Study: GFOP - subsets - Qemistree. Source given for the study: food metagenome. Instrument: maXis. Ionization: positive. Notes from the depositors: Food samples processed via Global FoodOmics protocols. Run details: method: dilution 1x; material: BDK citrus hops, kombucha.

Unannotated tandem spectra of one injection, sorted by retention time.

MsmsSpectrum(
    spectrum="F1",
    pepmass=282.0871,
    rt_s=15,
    msms=[(85.030, 15), (97.030, 12), (127.039, 22), (131.019, 12), (132.035, 15), (138.034, 16), (143.019, 57), (144.030, 12), (145.035, 12), (147.039, 13), (153.040, 10), (155.019, 64), (156.021, 14), (157.032, 11), (161.030, 51), (162.037, 8), (167.020, 19), (173.030, 100), (174.033, 22), (175.029, 15), (183.050, 27), (185.030, 51), (186.030, 9), (191.041, 9), (192.055, 30), (203.040, 35), (215.041, 10), (221.051, 24)]
)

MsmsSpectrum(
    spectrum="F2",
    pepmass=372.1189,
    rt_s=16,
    msms=[(127.039, 11), (132.035, 6), (138.035, 12), (143.018, 6), (144.035, 10), (145.049, 8), (147.040, 31), (148.039, 7), (153.040, 16), (155.020, 19), (156.044, 13), (161.030, 9), (162.045, 18), (165.039, 7), (173.030, 26), (174.045, 22), (183.050, 52), (184.052, 6), (185.030, 15), (191.039, 11), (192.056, 100), (193.057, 15), (200.044, 6), (203.041, 17), (221.049, 13), (233.052, 7), (245.050, 6), (263.061, 10)]
)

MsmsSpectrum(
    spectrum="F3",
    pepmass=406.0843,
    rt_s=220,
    msms=[(201.000, 9), (219.019, 21), (225.023, 5), (237.030, 16), (261.033, 8), (285.039, 5), (303.002, 5), (303.049, 100), (304.058, 9), (305.050, 7), (377.020, 12), (395.028, 13)]
)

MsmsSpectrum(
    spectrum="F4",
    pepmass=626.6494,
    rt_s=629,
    msms=[(190.903, 4), (393.971, 3), (476.993, 4), (478.995, 3), (540.002, 4), (541.008, 17), (542.010, 4), (543.018, 3), (559.028, 6), (560.020, 3), (622.028, 6), (623.031, 100), (623.807, 3), (624.034, 76), (625.047, 9)]
)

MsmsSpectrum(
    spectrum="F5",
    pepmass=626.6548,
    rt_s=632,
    msms=[(190.899, 4), (287.951, 2), (289.940, 3), (291.936, 3), (331.964, 2), (351.970, 2), (353.943, 2), (393.967, 5), (394.969, 3), (414.976, 3), (415.973, 3), (456.983, 2), (458.986, 3), (475.991, 3), (476.999, 6), (478.001, 4), (478.995, 7), (504.557, 2), (540.003, 5), (541.011, 14), (542.007, 4), (559.027, 4), (560.024, 3), (622.025, 4), (623.031, 100), (623.368, 3), (624.035, 71), (625.042, 5)]
)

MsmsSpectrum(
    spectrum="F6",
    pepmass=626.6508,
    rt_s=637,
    msms=[(190.901, 9), (248.912, 3), (353.957, 3), (393.961, 2), (394.975, 3), (413.974, 3), (414.989, 2), (415.983, 3), (416.979, 4), (477.005, 3), (477.992, 5), (478.995, 4), (479.992, 3), (540.009, 6), (541.007, 13), (542.009, 7), (559.023, 8), (622.036, 5), (623.032, 100), (623.386, 3), (624.034, 62), (625.039, 8)]
)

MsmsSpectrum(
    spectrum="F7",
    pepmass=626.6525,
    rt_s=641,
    msms=[(331.950, 2), (351.960, 4), (352.966, 2), (393.970, 4), (394.962, 2), (415.976, 4), (475.999, 2), (476.993, 3), (477.992, 5), (478.990, 4), (479.982, 3), (541.013, 17), (542.006, 5), (559.017, 3), (560.026, 4), (622.028, 3), (623.032, 100), (623.379, 3), (624.036, 69), (625.043, 7)]
)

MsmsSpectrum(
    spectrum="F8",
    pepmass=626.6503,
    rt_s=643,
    msms=[(190.901, 7), (289.944, 4), (332.959, 3), (393.970, 3), (394.970, 3), (415.972, 3), (416.978, 3), (455.990, 3), (456.992, 6), (457.996, 2), (458.983, 3), (477.002, 4), (477.998, 5), (478.991, 4), (479.992, 3), (540.012, 4), (541.006, 11), (542.018, 6), (559.019, 4), (560.017, 4), (622.035, 4), (623.033, 100), (623.375, 3), (624.033, 69), (625.045, 8)]
)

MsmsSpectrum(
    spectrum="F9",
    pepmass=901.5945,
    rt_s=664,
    msms=[(190.900, 4), (200.123, 4), (203.044, 3), (417.245, 3), (533.332, 3), (649.417, 3), (707.450, 3), (708.461, 3), (765.496, 6), (823.565, 3), (878.584, 3), (899.129, 3), (899.618, 6), (901.596, 100)]
)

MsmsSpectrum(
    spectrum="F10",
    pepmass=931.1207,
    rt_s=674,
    msms=[(87.041, 3), (115.077, 2), (117.093, 2), (157.121, 4), (203.125, 2), (417.248, 4), (475.288, 3), (591.368, 3), (592.387, 2), (650.421, 2), (707.460, 3), (823.538, 2), (928.137, 3), (928.641, 2), (929.138, 3), (931.119, 100)]
)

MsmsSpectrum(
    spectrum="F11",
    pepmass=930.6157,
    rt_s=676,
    msms=[(117.091, 6), (307.265, 5), (475.286, 6), (707.461, 6), (928.133, 5), (928.640, 6), (930.617, 100)]
)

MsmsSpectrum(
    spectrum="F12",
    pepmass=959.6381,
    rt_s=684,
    msms=[(200.124, 3), (203.129, 3), (258.165, 3), (307.268, 3), (475.275, 3), (533.325, 4), (591.375, 7), (707.457, 3), (766.503, 3), (823.540, 5), (881.570, 5), (957.162, 4), (957.655, 3), (959.638, 100)]
)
